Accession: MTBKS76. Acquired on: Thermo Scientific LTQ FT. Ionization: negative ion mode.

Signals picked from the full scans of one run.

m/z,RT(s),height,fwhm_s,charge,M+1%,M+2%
335.078,1535,3.0e3,14,-,-,-
729.330,1535,1.5e3,43,-,-,-
691.337,1535,1.1e3,46,-,-,-
1011.307,1535,9.0e2,57,-,-,-
761.347,1538,1.4e3,19,1,52,-
492.134,1538,1.3e3,16,-,-,-
716.338,1538,7.3e2,30,-,-,-
546.049,1541,1.3e3,337,-,-,-
760.826,1543,9.2e3,13,2,65,-
1145.623,1543,1.2e3,33,-,-,-
474.246,1543,9.6e2,22,-,-,-
1218.414,1546,1.8e3,14,1,53,-
593.211,1548,2.1e3,30,1,39,-
909.252,1548,9.0e2,36,-,-,-
645.241,1551,1.9e3,16,-,-,-
1236.464,1551,1.0e3,16,-,-,-
751.218,1551,1.0e3,19,-,-,-
329.125,1554,2.0e3,19,-,-,-
643.226,1557,5.4e3,17,1,25,-
335.117,1557,8.8e2,14,-,-,-
1188.405,1560,3.1e3,16,1,52,-
925.340,1560,9.6e2,24,-,-,-
1265.994,1560,8.0e2,27,-,-,-
541.205,1563,1.7e3,16,-,-,-
418.086,1563,7.4e2,34,-,-,-
809.180,1565,4.8e3,13,-,-,-
777.168,1565,2.9e3,13,-,-,-
827.266,1565,1.3e3,13,-,-,-
508.169,1565,1.0e3,24,-,-,-
500.179,1565,8.1e2,13,-,-,-
855.186,1568,7.2e3,13,1,36,-
264.968,1568,5.8e3,1136,-,-,-
961.163,1568,2.6e3,10,-,-,-
1158.396,1568,2.4e3,13,1,47,-
493.194,1568,2.1e3,17,-,-,-
963.163,1568,1.8e3,10,-,-,-
174.956,1568,1.5e3,634,-,-,-
842.281,1570,2.5e3,14,1,41,-
553.112,1570,1.9e3,21,-,-,-
767.244,1570,1.7e3,15,-,-,-
290.944,1570,1.6e3,243,-,-,-
737.122,1570,8.8e2,16,-,-,-
366.113,1570,8.2e2,56,-,-,-
943.385,1572,8.8e3,9,1,40,-
713.793,1572,8.5e3,11,2,64,-
820.299,1572,7.7e3,17,1,38,-
221.067,1572,7.1e3,17,-,-,-
607.164,1572,6.9e3,17,1,30,-
766.782,1572,6.3e3,11,2,82,-
1304.567,1572,6.3e3,9,1,45,-
601.147,1572,6.0e3,17,1,22,-
160.957,1572,6.0e3,51,-,-,-
713.141,1572,5.8e3,17,1,34,61
507.165,1572,4.5e3,19,-,-,-
674.785,1572,4.4e3,9,2,53,-
892.895,1572,3.8e3,9,2,89,-
567.176,1572,3.8e3,17,-,-,-
1268.594,1572,3.3e3,14,1,76,-
669.134,1572,2.8e3,14,-,-,-
675.151,1572,2.4e3,12,-,-,-
965.368,1572,2.1e3,9,-,-,-
656.796,1572,2.1e3,9,-,-,-
551.115,1572,2.0e3,17,-,-,-
529.147,1572,2.0e3,19,-,-,-
431.193,1572,2.0e3,24,-,-,-
509.162,1572,1.8e3,12,-,-,-
781.127,1572,1.6e3,17,-,-,-
1206.450,1572,1.5e3,29,1,51,-
1350.524,1572,1.5e3,9,-,-,-
1322.651,1572,1.4e3,17,-,-,-
695.151,1572,1.4e3,17,-,-,-
1365.981,1572,1.4e3,21,-,-,-
555.149,1572,1.3e3,14,-,-,-
775.109,1572,1.1e3,14,-,-,-
179.056,1572,8.0e2,128,-,-,-
207.060,1574,5.2e3,456,-,-,-
391.162,1574,2.0e3,24,-,-,-
769.260,1577,1.6e3,19,-,-,-
457.202,1577,9.2e2,23,-,-,-
403.161,1579,3.9e3,16,-,-,-
186.114,1579,1.4e3,21,-,-,-
310.931,1579,1.3e3,432,-,-,-
773.278,1581,2.2e3,14,-,-,-
569.225,1581,1.7e3,14,-,-,-
528.902,1581,1.3e3,12,-,-,-
693.307,1581,8.5e2,23,-,-,-
715.335,1584,8.6e3,14,1,38,-
729.330,1584,7.7e3,14,1,43,33
913.325,1584,5.0e3,14,1,49,63
691.336,1584,4.1e3,14,1,46,-
707.332,1584,3.0e3,14,1,39,-
775.277,1584,2.1e3,15,-,-,-
777.304,1584,2.0e3,10,-,-,-
1042.466,1584,1.8e3,14,1,57,-
935.307,1584,1.8e3,14,-,-,-
504.210,1584,1.8e3,27,-,-,-
783.322,1584,1.7e3,14,-,-,-
572.067,1584,1.0e3,138,-,-,-
516.246,1586,2.5e3,19,-,-,-
751.311,1586,1.3e3,14,-,-,-
265.971,1586,7.6e2,70,-,-,-
1051.294,1591,1.7e3,543,-,-,-
367.104,1594,6.9e3,18,1,15,-
536.178,1594,4.5e3,16,-,-,-
435.092,1594,1.0e3,16,-,-,-
901.351,1594,7.4e2,304,-,-,-
1218.416,1597,2.0e3,16,1,67,-
521.204,1597,1.9e3,24,1,38,-
567.209,1599,9.3e3,16,1,23,-
667.800,1599,5.5e3,14,2,54,-
474.246,1599,4.9e3,19,1,33,-
428.241,1599,3.3e3,19,-,-,-
627.231,1599,2.3e3,16,-,-,-
542.234,1599,1.4e3,14,-,-,-
1244.601,1599,1.4e3,8,-,-,-
635.197,1599,1.3e3,14,-,-,-
661.198,1599,1.1e3,16,-,-,-
648.211,1599,1.0e3,11,-,-,-
441.198,1599,8.1e2,11,-,-,-
741.171,1599,7.4e2,13,-,-,-
593.210,1602,5.4e3,16,1,23,-
427.198,1602,2.4e3,36,1,21,-
723.216,1602,1.4e3,13,-,-,-
547.204,1602,9.4e2,16,-,-,-
1093.307,1605,2.4e3,13,-,-,-
621.275,1605,1.5e3,13,-,-,-
553.288,1607,4.8e3,19,1,37,-
1188.405,1607,2.6e3,16,1,49,-
751.217,1607,1.7e3,24,1,52,61
591.231,1607,8.1e2,13,-,-,-
377.182,1610,5.3e3,33,-,-,-
645.240,1610,3.4e3,24,1,35,-
569.245,1610,8.4e2,22,-,-,-
1043.653,1610,8.3e2,65,-,-,-
445.170,1610,7.8e2,33,-,-,-
1158.395,1613,2.8e3,14,1,63,-
573.257,1613,2.0e3,16,-,-,-
449.204,1615,3.2e3,19,1,20,-
441.171,1615,1.6e3,16,-,-,-
623.200,1615,1.2e3,22,-,-,-
727.249,1618,2.0e3,20,-,-,-
433.209,1618,1.0e3,30,-,-,-
1110.541,1621,6.2e3,14,1,50,-
471.188,1621,5.4e3,19,1,23,-
491.178,1621,3.6e3,14,-,-,-
473.165,1621,1.7e3,20,-,-,-
539.177,1621,9.7e2,27,-,-,-
1178.530,1621,9.5e2,17,-,-,-
1215.687,1621,8.3e2,134,-,-,-
447.152,1624,3.1e3,20,1,22,-
1178.437,1624,1.0e3,166,1,65,-
378.186,1627,9.3e2,17,-,-,-
474.247,1629,3.5e3,17,-,-,-
911.249,1629,7.5e2,64,-,-,-
643.227,1632,2.1e3,17,-,-,-
485.082,1632,8.0e2,90,-,-,-
427.123,1635,9.5e3,17,1,19,-
579.106,1635,6.1e3,17,1,23,58
405.141,1635,3.7e3,20,-,-,-
395.112,1635,3.7e3,51,1,10,-
708.247,1635,3.2e3,17,1,35,-
495.111,1635,1.9e3,17,-,-,-
302.234,1635,1.6e3,17,-,-,-
626.286,1635,1.1e3,11,1,34,-
613.217,1635,1.1e3,25,-,-,-
611.200,1635,1.0e3,20,-,-,-
557.082,1635,8.2e2,17,-,-,-
417.094,1638,3.0e3,522,-,-,-
345.156,1638,2.4e3,20,-,-,-
601.089,1638,2.4e3,20,-,-,-
489.094,1638,1.2e3,17,-,-,-
603.085,1638,1.2e3,20,-,-,-
291.145,1641,1.9e3,20,-,-,-
335.135,1641,8.9e2,17,-,-,-
864.298,1641,7.8e2,11,-,-,-
1049.296,1644,2.1e3,553,-,-,-
623.200,1644,1.6e3,17,-,-,-
1265.990,1644,9.6e2,82,-,-,-
909.251,1644,9.1e2,134,-,-,-
449.167,1646,2.3e3,23,-,-,-
691.338,1646,2.1e3,17,1,42,-
521.204,1646,9.6e2,23,-,-,-
962.504,1646,8.8e2,124,-,-,-
440.929,1649,3.7e3,551,-,-,-
567.211,1649,3.0e3,20,1,30,-
416.908,1649,1.8e3,546,-,-,-
635.258,1649,1.1e3,12,-,-,-
302.924,1649,7.8e2,90,-,-,-
725.197,1652,3.4e3,39,1,40,14
367.104,1652,2.4e3,20,-,-,-
433.209,1652,1.6e3,17,-,-,-
579.269,1652,1.3e3,17,1,33,-
1268.603,1652,9.5e2,11,-,-,-
746.270,1652,8.3e2,11,-,-,-
923.325,1652,8.3e2,11,-,-,-
449.204,1652,7.8e2,17,-,-,-
751.218,1655,1.7e3,17,-,-,-
595.227,1655,1.6e3,14,-,-,-
559.209,1655,1.6e3,28,1,26,-
953.335,1655,1.2e3,26,-,-,-
753.214,1655,1.1e3,11,-,-,-
593.211,1655,8.7e2,23,-,-,-
645.240,1658,3.8e3,14,1,24,-
597.185,1658,3.1e3,45,-,-,-
658.043,1658,1.1e3,199,-,-,-
311.114,1664,6.6e3,26,1,15,-
355.104,1664,3.8e3,23,-,-,-
423.092,1664,2.7e3,26,-,-,-
613.216,1664,1.9e3,14,-,-,-
741.227,1664,1.6e3,11,-,-,-
575.075,1664,1.6e3,20,-,-,-
491.080,1664,8.0e2,11,-,-,-
269.104,1664,7.7e2,23,-,-,-
633.183,1666,2.2e3,48,-,-,-
432.225,1666,1.3e3,31,1,31,-
704.216,1666,1.1e3,23,-,-,-
1165.995,1666,7.8e2,70,-,-,-
485.165,1669,1.6e3,22,-,-,-
1321.658,1669,1.5e3,456,-,-,-
739.159,1669,9.5e2,59,-,-,-
741.375,1669,8.4e2,17,-,-,-
660.041,1669,8.1e2,78,-,-,-
983.347,1669,8.1e2,31,-,-,-
316.948,1672,1.5e3,210,-,-,-
591.143,1672,1.3e3,17,-,-,-
1327.818,1672,9.6e2,17,-,-,-
1328.152,1672,8.9e2,11,-,-,-
798.336,1675,2.4e3,14,-,-,-
829.120,1675,9.7e2,37,-,-,-
1214.685,1678,2.4e3,183,-,-,-
663.193,1678,9.1e2,42,-,-,-
595.205,1680,4.2e3,53,1,34,-
547.241,1680,1.8e3,17,-,-,-
322.123,1680,1.4e3,543,-,-,-
857.318,1680,1.1e3,19,-,-,-
457.209,1683,8.4e3,17,1,22,-
406.062,1683,1.3e3,203,-,-,-
525.197,1683,1.2e3,20,-,-,-
631.173,1683,1.1e3,20,-,-,-
1110.541,1686,3.1e3,14,-,-,-
464.909,1686,2.1e3,547,-,-,-
442.927,1686,1.8e3,482,-,-,-
345.156,1686,1.2e3,17,-,-,-
409.891,1686,7.9e2,56,-,-,-
559.209,1689,1.9e3,17,-,-,-
180.973,1689,1.4e3,122,-,-,-
1050.300,1689,1.2e3,131,-,-,-
424.922,1689,9.9e2,47,-,-,-
493.194,1692,1.7e3,14,-,-,-
793.184,1692,1.6e3,11,-,-,-
761.174,1692,1.4e3,15,1,32,-
411.131,1692,9.1e2,20,-,-,-
522.885,1692,7.8e2,124,-,-,-
771.202,1695,4.4e3,15,-,-,-
862.379,1695,2.2e3,15,-,-,-
839.191,1695,2.2e3,11,-,-,-
441.199,1695,1.8e3,15,-,-,-
945.168,1695,1.6e3,12,-,-,-
1137.665,1695,1.1e3,210,-,-,-
578.147,1695,1.1e3,14,-,-,-
651.363,1695,9.6e2,64,-,-,-
589.193,1695,9.4e2,15,-,-,-
516.247,1695,8.5e2,15,-,-,-
567.210,1697,8.9e3,17,1,28,-
649.214,1697,5.3e3,16,1,29,-
665.173,1697,4.7e3,14,1,25,-
521.204,1697,2.7e3,17,-,-,-
801.197,1697,2.1e3,16,1,50,62
419.172,1697,1.5e3,14,-,-,-
617.202,1697,1.4e3,16,-,-,-
541.206,1697,1.3e3,14,-,-,-
667.191,1697,1.3e3,14,-,-,-
659.223,1697,1.2e3,19,-,-,-
389.161,1697,1.1e3,14,-,-,-
711.185,1697,7.7e2,14,-,-,-
1128.552,1700,2.9e3,11,1,54,-
714.821,1700,1.3e3,21,2,86,-
1145.624,1700,1.1e3,78,-,-,-
468.207,1700,9.0e2,16,-,-,-
361.151,1703,4.2e3,18,-,-,-
1319.659,1703,1.5e3,152,-,-,-
795.323,1703,1.5e3,19,-,-,-
769.297,1703,1.3e3,19,-,-,-
737.824,1703,8.8e2,21,2,57,-
429.138,1706,9.5e2,16,-,-,-
463.915,1706,9.0e2,115,-,-,-
524.882,1706,8.0e2,136,-,-,-
867.391,1708,4.4e3,15,1,53,-
807.149,1708,1.6e3,14,-,-,-
637.180,1708,1.4e3,15,-,-,-
224.763,1708,1.0e3,94,-,-,-
848.312,1708,7.7e2,21,-,-,-
695.154,1711,1.9e3,17,-,-,-
623.154,1711,1.1e3,10,-,-,-
601.113,1711,1.1e3,12,-,-,-
599.115,1711,9.9e2,15,-,-,-
739.160,1713,9.7e3,14,1,33,52
555.165,1713,3.3e3,19,1,37,-
868.301,1713,3.1e3,17,1,53,-
701.170,1713,2.9e3,17,-,-,-
537.163,1713,1.1e3,12,-,-,-
349.924,1713,8.1e2,35,-,-,-
461.241,1715,2.9e3,16,-,-,-
301.036,1715,2.1e3,11,-,-,-
609.217,1715,1.4e3,16,-,-,-
1181.613,1715,9.1e2,115,-,-,-
649.158,1715,8.5e2,12,-,-,-
1149.706,1715,8.3e2,92,-,-,-
611.200,1715,7.3e2,19,-,-,-
785.113,1717,7.0e3,13,1,36,-
300.028,1717,7.0e3,13,-,-,-
897.106,1717,6.9e3,13,1,38,73
689.075,1717,5.8e3,13,1,27,84
713.112,1717,4.7e3,13,-,-,-
745.124,1717,3.9e3,13,-,-,-
739.107,1717,3.5e3,13,-,-,-
708.066,1717,3.4e3,13,1,42,-
1219.309,1717,3.0e3,9,-,-,-
693.099,1717,2.2e3,11,-,-,-
715.111,1717,1.8e3,11,-,-,-
461.168,1717,1.2e3,17,-,-,-
669.258,1717,9.2e2,73,-,-,-
853.100,1720,4.9e3,13,-,-,-
1110.541,1720,3.2e3,11,1,82,-
851.102,1720,3.2e3,13,-,-,-
607.132,1720,2.7e3,13,1,33,-
667.108,1720,2.7e3,13,-,-,-
1026.245,1720,2.5e3,9,-,-,-
653.113,1720,1.9e3,9,-,-,-
1026.348,1720,1.9e3,13,-,-,-
707.114,1720,1.8e3,13,-,-,-
641.174,1720,1.1e3,27,-,-,-
959.081,1720,1.0e3,9,-,-,-
967.094,1720,9.4e2,11,-,-,-
609.206,1720,9.2e2,11,-,-,-
208.063,1720,8.0e2,18,-,-,-
609.233,1720,7.3e2,11,-,-,-
350.918,1722,2.8e3,551,-,-,-
962.504,1722,1.1e3,55,-,-,-
945.327,1722,8.6e2,31,-,-,-
953.333,1724,1.2e3,21,-,-,-
794.821,1726,9.8e3,9,2,70,-
714.821,1726,5.6e3,9,2,73,-
847.810,1726,4.6e3,9,2,78,-
737.824,1726,3.5e3,9,2,75,-
755.812,1726,2.8e3,9,2,57,-
405.177,1726,1.8e3,28,-,-,-
828.814,1726,1.4e3,9,2,112,-
1215.691,1728,1.1e3,41,-,-,-
652.026,1728,8.6e2,95,-,-,-
265.971,1728,7.8e2,67,-,-,-
504.210,1728,7.4e2,16,-,-,-
1162.533,1731,1.9e3,8,-,-,-
422.925,1731,1.5e3,70,-,-,-
287.953,1731,1.3e3,70,-,-,-
761.269,1731,1.1e3,42,-,-,-
907.329,1731,1.1e3,11,-,-,-
627.195,1731,1.0e3,15,-,-,-
381.132,1731,7.5e2,29,-,-,-
597.222,1734,6.7e3,16,1,31,-
663.193,1734,5.5e3,16,1,32,-
348.920,1734,4.1e3,968,-,-,-
1157.529,1734,3.7e3,13,1,63,-
769.169,1734,2.6e3,16,1,39,56
432.225,1734,2.1e3,24,-,-,-
551.215,1734,1.6e3,16,-,-,-
585.176,1734,1.3e3,15,-,-,-
429.178,1734,1.0e3,14,-,-,-
898.315,1734,9.8e2,11,-,-,-
463.915,1734,9.7e2,19,-,-,-
552.066,1734,8.9e2,32,-,-,-
581.189,1734,8.4e2,19,-,-,-
1101.695,1734,7.3e2,32,-,-,-
448.117,1736,1.3e3,70,-,-,-
569.225,1739,8.7e2,11,-,-,-
222.765,1745,1.4e3,439,-,-,-
418.905,1745,1.2e3,545,-,-,-
1312.586,1748,8.0e3,11,1,70,-
678.792,1748,5.1e3,11,2,63,-
391.198,1750,1.4e3,21,-,-,-
498.235,1753,1.6e3,19,-,-,-
710.265,1753,1.4e3,249,-,-,-
417.214,1753,1.3e3,16,-,-,-
331.176,1753,9.1e2,13,-,-,-
304.914,1753,7.5e2,40,-,-,-
485.165,1756,5.7e3,18,1,22,-
637.148,1756,2.9e3,18,-,-,-
438.932,1756,2.9e3,555,1,22,-
639.144,1756,1.9e3,15,-,-,-
766.290,1756,1.9e3,16,-,-,-
419.193,1756,1.7e3,13,-,-,-
553.153,1756,1.3e3,13,-,-,-
627.231,1756,1.1e3,21,-,-,-
453.154,1756,1.1e3,15,-,-,-
607.204,1756,9.1e2,39,-,-,-
539.176,1758,6.9e3,35,-,-,-
774.294,1758,1.7e3,35,-,-,-
659.131,1758,1.4e3,20,-,-,-
547.136,1758,1.3e3,10,-,-,-
881.478,1758,1.2e3,23,-,-,-
